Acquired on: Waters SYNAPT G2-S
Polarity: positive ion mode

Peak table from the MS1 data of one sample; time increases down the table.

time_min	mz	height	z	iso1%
21.32	523.469	4.8e2	-	-
21.32	848.765	4.0e2	-	-
21.32	622.395	3.9e2	-	-
21.40	831.682	9.1e2	-	-
21.40	649.419	6.8e2	-	-
21.40	389.394	5.3e2	-	-
21.40	358.066	5.0e2	-	-
21.40	696.644	4.4e2	-	-
21.40	796.735	4.1e2	-	-
21.45	577.371	8.0e2	-	-
21.45	837.607	7.0e2	-	-
21.45	473.322	6.9e2	-	-
21.45	815.661	6.5e2	-	-
21.45	512.414	5.6e2	-	-
21.45	459.305	4.8e2	-	-
21.45	338.687	4.7e2	-	-
21.45	260.760	4.4e2	-	-
21.45	814.632	4.1e2	-	-
21.45	611.344	4.1e2	-	-
21.45	774.586	4.0e2	-	-
21.45	746.548	3.9e2	-	-
21.54	803.644	7.7e2	-	-
21.54	813.619	6.7e2	-	-
21.54	829.674	5.9e2	-	-
21.54	452.606	5.1e2	-	-
21.54	188.128	4.8e2	-	-
21.54	351.141	4.7e2	-	-
21.54	270.316	4.3e2	-	-
21.54	822.745	4.2e2	-	-
21.54	677.458	4.1e2	-	-
21.54	179.150	4.0e2	-	-
21.54	154.122	3.7e2	-	-
21.54	359.242	3.7e2	-	-
21.54	299.161	3.5e2	-	-
21.59	836.220	1.0e3	-	-
21.59	103.956	5.3e2	-	-
21.59	239.148	5.0e2	-	-
21.59	705.498	4.9e2	-	-
21.59	786.608	4.8e2	-	-
21.59	706.494	4.6e2	-	-
21.59	366.289	4.1e2	-	-
21.59	752.632	4.1e2	-	-
21.59	740.461	3.8e2	-	-
21.68	827.650	5.8e2	-	-
21.68	277.191	5.7e2	-	-
21.68	323.128	5.1e2	-	-
21.68	694.626	3.3e2	-	-
21.73	120.102	8.3e2	-	-
21.73	476.305	6.5e2	-	-
21.73	737.475	4.8e2	-	-
21.73	703.417	4.2e2	-	-
21.73	220.170	3.9e2	-	-
21.73	335.340	3.7e2	-	-
21.73	372.657	3.0e2	-	-
21.79	162.092	5.2e2	-	-
21.79	110.071	4.2e2	-	-
21.87	483.217	1.0e3	-	-
21.87	815.631	7.1e2	-	-
21.87	290.207	6.6e2	-	-
21.87	503.329	6.3e2	-	-
21.87	816.653	6.3e2	-	-
21.87	335.124	6.3e2	-	-
21.87	335.166	5.0e2	-	-
21.87	516.540	4.7e2	-	-
21.87	790.596	4.5e2	-	-
21.87	747.551	4.4e2	-	-
21.87	213.241	4.0e2	-	-
21.87	376.215	3.8e2	-	-
21.87	306.160	3.4e2	-	-
21.93	164.128	1.3e3	-	-
21.93	788.619	6.3e2	-	-
21.93	600.464	6.0e2	-	-
21.93	839.642	5.6e2	-	-
21.93	354.284	5.1e2	-	-
21.93	751.566	4.7e2	-	-
21.93	614.169	4.7e2	-	-
21.93	745.550	4.5e2	-	-
21.93	503.300	3.7e2	-	-
22.01	846.690	6.7e2	-	-
22.01	804.655	6.1e2	-	-
22.01	731.140	5.8e2	-	-
22.01	828.652	5.3e2	-	-
22.01	849.450	4.8e2	-	-
22.01	279.207	3.6e2	-	-
22.07	837.234	1.0e3	-	-
22.07	703.410	7.3e2	-	-
22.07	773.577	6.6e2	-	-
22.07	814.628	5.9e2	-	-
22.07	761.593	5.3e2	-	-
22.07	759.563	5.3e2	-	-
22.07	824.765	5.3e2	-	-
22.07	549.483	4.6e2	-	-
22.07	423.219	4.0e2	-	-
22.15	843.690	1.1e3	-	-
22.15	629.309	9.3e2	-	-
22.15	533.338	8.6e2	-	-
22.15	685.434	8.0e2	-	-
22.15	607.384	7.8e2	-	-
22.15	830.667	7.6e2	-	-
22.15	813.605	7.2e2	-	-
